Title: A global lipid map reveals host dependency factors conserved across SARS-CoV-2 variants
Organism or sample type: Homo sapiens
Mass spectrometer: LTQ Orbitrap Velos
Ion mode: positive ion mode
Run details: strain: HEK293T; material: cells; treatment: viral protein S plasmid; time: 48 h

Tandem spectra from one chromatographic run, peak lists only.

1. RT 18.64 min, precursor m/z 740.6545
#1 184.0071	100
#2 185.0097	26
#3 186.0435	9
#4 599.5718	4
#5 722.6520	15

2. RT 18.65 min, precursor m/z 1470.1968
#1 720.6569	3
#2 732.5488	87
#3 736.8474	2
#4 737.9324	9
#5 738.6832	58
#6 746.5798	10
#7 752.7687	3
#8 914.1245	3
#9 915.5786	100
#10 916.4115	5
#11 921.6685	2

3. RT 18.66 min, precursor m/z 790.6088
#1 184.1469	33
#2 524.3942	3
#3 604.7404	4
#4 605.6292	11
#5 649.5664	10
#6 732.5249	100
#7 733.2687	3

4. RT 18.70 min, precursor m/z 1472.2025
#1 720.6960	4
#2 732.5475	51
#3 733.5882	83
#4 734.6045	49
#5 738.6099	40
#6 739.6869	52
#7 740.6967	30
#8 746.6871	7
#9 747.7203	12
#10 748.6448	5
#11 752.7672	2
#12 753.7418	4
#13 754.7518	2
#14 824.4076	2
#15 915.5408	51
#16 916.5968	100
#17 917.6245	72
#18 922.7513	2
#19 1413.2926	3

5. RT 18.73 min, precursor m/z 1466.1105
#1 732.5517	64
#2 733.5656	100
#3 734.5509	53
#4 746.5344	8
#5 747.5542	13
#6 748.6359	10
#7 915.8798	3
#8 916.6738	5
#9 917.6713	3
#10 1407.1290	4

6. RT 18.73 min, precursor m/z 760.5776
#1 184.0867	51
#2 185.1128	11
#3 186.1130	3
#4 577.6841	4
#5 700.8366	7
#6 701.6863	100
#7 702.3742	4

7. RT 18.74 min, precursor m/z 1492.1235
#1 701.5621	4
#2 732.5262	66
#3 733.6058	92
#4 734.6149	50
#5 746.6569	10
#6 747.6900	15
#7 748.7097	8
#8 754.5051	7
#9 758.6205	71
#10 759.5923	100
#11 760.5872	58
#12 772.7338	6
#13 773.6416	15
#14 774.6130	7
#15 915.7158	4
#16 916.7178	5
#17 917.6591	5
#18 941.5830	4
#19 942.7019	7
#20 943.6604	4
#21 1125.7828	5
#22 1433.1436	10

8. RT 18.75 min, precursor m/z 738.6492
#1 184.0730	100
#2 185.0964	16
#3 720.8442	2
#4 721.7381	17

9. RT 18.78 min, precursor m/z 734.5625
#1 184.0370	100
#2 185.0558	30
#3 186.0715	12
#4 482.3818	9

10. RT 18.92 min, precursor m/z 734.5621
#1 184.0212	100
#2 185.0268	28
#3 186.0913	11
#4 482.4618	6

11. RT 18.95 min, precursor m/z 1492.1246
#1 732.6006	63
#2 733.6742	89
#3 734.6823	34
#4 746.7341	9
#5 747.6847	13
#6 748.7063	7
#7 758.6252	52
#8 759.6512	100
#9 760.6714	50
#10 772.6537	11
#11 773.7188	12
#12 774.7336	7
#13 818.7919	2
#14 915.6537	4
#15 916.7836	4
#16 917.6438	2
#17 942.2115	3
#18 942.8954	3
#19 943.7866	4
#20 1433.2784	9

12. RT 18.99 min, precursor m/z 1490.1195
#1 731.4636	3
#2 732.6037	86
#3 746.6533	12
#4 758.5770	100
#5 772.6204	13
#6 915.6443	5
#7 941.6815	5
#8 1431.1066	5

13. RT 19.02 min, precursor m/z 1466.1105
#1 731.9210	5
#2 732.5854	67
#3 733.5560	100
#4 734.5330	65
#5 746.5630	9
#6 747.5585	16
#7 748.6545	8
#8 915.5321	4
#9 916.5854	8
#10 917.6434	5
#11 1407.1090	6

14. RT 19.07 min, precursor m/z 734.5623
#1 184.0227	100
#2 185.0407	25
#3 186.0491	11

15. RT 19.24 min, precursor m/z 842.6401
#1 184.1245	3
#2 657.7703	15
#3 701.6215	3
#4 741.5000	3
#5 760.5778	2
#6 782.7523	4
#7 783.9862	12
#8 784.6889	100
#9 824.2341	3

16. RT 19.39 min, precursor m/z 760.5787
#1 184.0742	100
#2 185.0778	23
#3 186.0786	8

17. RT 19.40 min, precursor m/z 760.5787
#1 184.0718	100
#2 185.0356	24
#3 186.0552	8
#4 506.3611	3
#5 701.6332	6
#6 717.6491	2
#7 760.5710	11

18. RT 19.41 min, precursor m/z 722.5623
#1 184.0740	100
#2 185.0776	25
#3 186.0784	11
#4 722.5602	7

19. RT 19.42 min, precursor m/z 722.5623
#1 184.0277	100
#2 185.0223	32
#3 186.0205	11
#4 598.5357	14
#5 705.4696	5

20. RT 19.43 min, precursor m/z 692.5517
#1 184.0742	100
#2 185.0778	25
#3 186.0786	12
#4 692.5563	7

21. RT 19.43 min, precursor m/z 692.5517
#1 184.0281	100
#2 185.0342	29
#3 186.0133	13
#4 451.4061	6
#5 452.3208	3

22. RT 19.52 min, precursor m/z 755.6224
#1 184.0589	100
#2 185.0699	21
#3 186.0524	6
#4 572.5851	4
#5 631.5414	2
#6 695.6435	4
#7 696.6030	11

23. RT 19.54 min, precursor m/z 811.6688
#1 184.1353	16
#2 185.1274	3
#3 187.1833	3
#4 208.0471	8
#5 442.3811	2
#6 464.4219	4
#7 506.4784	3
#8 507.4039	3
#9 511.6006	3
#10 528.4347	6
#11 529.4991	3
#12 554.5920	2
#13 605.6716	7
#14 626.5223	2
#15 714.6777	19
#16 725.6742	5
#17 753.6260	100
#18 754.3302	5
#19 767.7861	3
#20 769.8364	3
#21 781.5982	2
#22 794.7838	2

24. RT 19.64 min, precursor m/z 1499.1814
#1 746.5530	100
#2 747.5833	4
#3 752.8347	12
#4 753.6120	93
#5 760.5105	12
#6 767.5717	12
#7 929.6523	6
#8 936.6460	5
#9 1440.1217	7

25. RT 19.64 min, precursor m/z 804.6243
#1 95.0857	7
#2 95.9692	4
#3 106.1284	5
#4 167.9594	4
#5 184.0741	100
#6 184.8265	4
#7 203.8622	4
#8 272.0828	6
#9 321.9742	4
#10 322.7510	4
#11 323.9384	6
#12 384.1630	4
#13 428.7679	6
#14 472.3082	4
#15 605.5512	22
#16 619.5715	18
#17 632.8407	4
#18 663.5446	7
#19 776.9073	4

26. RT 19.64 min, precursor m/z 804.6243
#1 183.9432	4
#2 464.3681	2
#3 605.5811	100
#4 618.7518	3
#5 619.6017	69
#6 631.6589	11
#7 663.5970	25
#8 745.9956	20
#9 746.6308	75
#10 747.3627	2
#11 760.8101	2
#12 761.6241	3
#13 775.5530	2
#14 786.6556	3

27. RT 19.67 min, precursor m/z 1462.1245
#1 714.6545	3
#2 716.5023	100
#3 717.1619	2
#4 730.5630	13
#5 746.5160	100
#6 760.5565	14
#7 768.5219	2
#8 769.5742	4
#9 899.6744	5
#10 929.5780	10
#11 1403.2366	5

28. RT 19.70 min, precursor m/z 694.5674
#1 184.0740	100
#2 185.0776	28
#3 186.0783	13

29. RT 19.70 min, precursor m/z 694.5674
#1 184.0666	100
#2 185.0243	32
#3 186.0707	13

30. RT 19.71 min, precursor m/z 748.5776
#1 184.0741	100
#2 185.0777	25
#3 186.0785	10
#4 385.2754	6
#5 748.5835	3

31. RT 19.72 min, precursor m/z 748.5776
#1 184.0681	81
#2 185.0927	21
#3 186.0983	8
#4 364.3128	100
#5 385.3586	45
#6 624.5227	5
#7 730.6014	14

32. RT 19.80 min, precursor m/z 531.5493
#1 92.8945	2
#2 93.9114	2
#3 105.0004	4
#4 124.1392	3
#5 166.8544	2
#6 177.1532	2
#7 184.0719	3
#8 224.9359	2
#9 234.9699	3
#10 244.2687	4
#11 251.1159	2
#12 259.3135	13
#13 271.3136	100
#14 289.3250	17
#15 295.1696	3
#16 300.6980	2
#17 316.1144	2
#18 351.3360	2
#19 368.6674	2
#20 383.7855	3
#21 424.2501	2
#22 505.8683	3

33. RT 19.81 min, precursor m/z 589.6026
#1 183.1905	5
#2 191.1726	3
#3 246.8480	15
#4 251.2168	29
#5 265.1871	18
#6 307.3670	7
#7 340.1044	11
#8 361.7108	4
#9 483.9472	5
#10 513.7031	62
#11 515.5093	18
#12 531.4832	100
#13 553.5294	3
#14 571.5424	19

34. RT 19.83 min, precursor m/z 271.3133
#1 67.0740	6
#2 82.1107	100
#3 86.0459	28
#4 122.1156	7
#5 139.1170	6
#6 149.0697	8
#7 170.1957	6
#8 191.2034	5
#9 209.0994	8
#10 240.1951	60
#11 254.2860	52

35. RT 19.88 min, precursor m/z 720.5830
#1 184.0740	100
#2 185.0776	24
#3 186.0784	10

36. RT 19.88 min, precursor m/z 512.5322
#1 242.2478	4
#2 258.3068	13
#3 270.3071	100
#4 271.3129	6
#5 288.3178	27
#6 289.3229	9
#7 494.5195	4
#8 512.5338	21

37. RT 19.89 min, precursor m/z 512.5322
#1 242.2256	11
#2 269.3145	7
#3 270.2833	74
#4 271.2976	100
#5 288.3154	21
#6 289.3002	52
#7 482.5359	11
#8 483.5879	10
#9 493.5260	5
#10 494.5592	59
#11 495.5576	77

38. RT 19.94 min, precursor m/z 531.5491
#1 105.0005	10
#2 130.9886	4
#3 133.0825	4
#4 175.1545	4
#5 184.0738	4
#6 234.8691	4
#7 259.3129	12
#8 271.3130	100
#9 289.3236	22
#10 386.1972	4
#11 393.2542	5
#12 513.7753	4

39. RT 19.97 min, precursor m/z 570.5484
#1 123.1455	11
#2 125.1239	5
#3 135.1648	19
#4 137.1370	9
#5 149.1266	11
#6 153.0713	8
#7 165.2023	3
#8 171.2136	3
#9 173.1877	3
#10 209.2171	3
#11 225.2536	100
#12 226.1710	3
#13 328.4014	27
#14 496.5895	27
#15 514.6572	3

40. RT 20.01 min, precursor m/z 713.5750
#1 570.5237	12
#2 571.6222	18
#3 572.5526	100

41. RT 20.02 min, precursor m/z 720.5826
#1 184.0741	100
#2 185.0776	27
#3 186.0785	10

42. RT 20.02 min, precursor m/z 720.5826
#1 184.0408	100
#2 185.0863	32
#3 186.0813	13

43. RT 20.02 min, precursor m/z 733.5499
#1 120.9665	49
#2 145.9982	5
#3 164.0089	100
#4 184.0739	17
#5 225.2220	2
#6 272.2976	3
#7 401.2076	4
#8 419.2179	2
#9 448.2828	7
#10 570.5491	83
#11 592.5311	80
#12 610.5413	3
#13 690.5082	24
#14 733.5511	7

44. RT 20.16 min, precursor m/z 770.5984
#1 184.0043	100
#2 185.0157	23
#3 186.0228	5
#4 629.5676	4
#5 710.5054	7
#6 711.4951	6
#7 727.4728	17

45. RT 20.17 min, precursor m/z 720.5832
#1 184.0536	2
#2 184.0740	100
#3 185.0776	26
#4 186.0785	11

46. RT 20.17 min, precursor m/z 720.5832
#1 184.0625	100
#2 185.0788	29
#3 186.0584	13
#4 720.5750	10

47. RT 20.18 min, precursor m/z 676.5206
#1 97.1017	4
#2 109.1017	3
#3 121.1020	3
#4 124.9380	4
#5 135.1170	3
#6 149.1338	3
#7 150.1354	3
#8 219.2114	3
#9 220.2152	3
#10 237.2227	3
#11 238.2249	3
#12 266.2865	8
#13 267.2889	7
#14 268.2913	3
#15 308.2963	3
#16 311.2589	71
#17 312.2622	100
#18 313.2650	63
#19 364.2636	9
#20 365.2657	14
#21 366.2666	10
#22 535.5090	10

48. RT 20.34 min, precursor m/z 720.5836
#1 184.0538	3
#2 184.0742	100
#3 185.0778	27
#4 186.0786	12
#5 720.5825	3

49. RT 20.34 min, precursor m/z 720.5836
#1 184.0711	100
#2 185.0831	30
#3 186.1059	14

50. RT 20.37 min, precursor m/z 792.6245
#1 184.0812	27
#2 442.4385	2
#3 552.5381	2
#4 593.6737	2
#5 605.7054	9
#6 606.7203	13
#7 607.6768	61
#8 651.0526	11
#9 651.6584	78
#10 732.4852	6
#11 733.6215	45
#12 734.6422	100
#13 735.2978	3
#14 748.9239	7
#15 749.5630	8
#16 774.6819	10

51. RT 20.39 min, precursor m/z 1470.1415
#1 734.5651	72
#2 735.5981	100
#3 736.5756	56
#4 748.5917	7
#5 749.6096	14
#6 750.6572	10
#7 820.8074	2
#8 918.0066	3
#9 918.7056	7
#10 919.5857	4
#11 1411.1210	7

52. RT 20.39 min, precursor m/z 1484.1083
#1 478.7565	13
#2 736.7782	5
#3 740.8207	15
#4 744.5850	2
#5 745.7913	12
#6 747.7587	10
#7 748.7522	19
#8 750.6179	20
#9 761.5809	16
#10 765.7639	2
#11 766.8778	25
#12 917.7323	4
#13 1012.9115	11
#14 1022.9667	4
#15 1112.7684	49
#16 1113.7059	13
#17 1117.9821	100

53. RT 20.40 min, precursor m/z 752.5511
#1 361.1599	7
#2 362.3082	8
#3 363.3323	8
#4 364.2914	83
#5 365.2764	100
#6 366.2549	59
#7 387.3315	29
#8 388.3124	67
#9 389.3155	41
#10 390.2794	21
#11 391.2990	33
#12 392.3314	23
#13 611.5229	7
#14 693.5275	7
#15 709.5466	8
#16 733.6788	4
#17 734.5639	59

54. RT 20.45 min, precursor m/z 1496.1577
#1 733.7704	3
#2 734.6953	62
#3 735.6786	94
#4 736.6937	42
#5 748.6425	10
#6 749.6646	12
#7 750.6786	5
#8 759.9690	6
#9 760.7097	59
#10 761.6843	100
#11 762.6946	50
#12 774.7483	12
#13 775.7217	12
#14 776.6764	7
#15 917.7698	3
#16 918.7244	5
#17 919.8157	3
#18 943.6310	3
#19 944.7577	8
#20 945.7898	5
#21 1436.2089	2
#22 1437.2006	12

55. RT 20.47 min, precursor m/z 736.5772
#1 184.0532	3
#2 184.0739	100
#3 185.0774	28
#4 186.0782	12

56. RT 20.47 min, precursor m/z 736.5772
#1 184.0552	100
#2 185.0803	31
#3 186.1212	11

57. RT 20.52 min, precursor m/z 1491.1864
#1 731.5891	55
#2 745.7975	3
#3 759.8722	6
#4 760.6812	76
#5 774.6555	9
#6 942.3127	6
#7 943.6846	100

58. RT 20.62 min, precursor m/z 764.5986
#1 184.0319	100
#2 185.0740	54
#3 186.0738	37
#4 187.1297	10
#5 188.1219	2
#6 497.3757	2

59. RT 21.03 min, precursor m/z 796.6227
#1 184.0071	75
#2 613.5221	19
#3 736.6050	6
#4 737.5405	100

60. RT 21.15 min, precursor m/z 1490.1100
#1 321.8696	4
#2 604.4409	64
#3 605.4816	100
#4 704.6793	25
#5 734.5148	33
#6 745.4426	91
#7 774.5596	58
#8 1438.9609	20
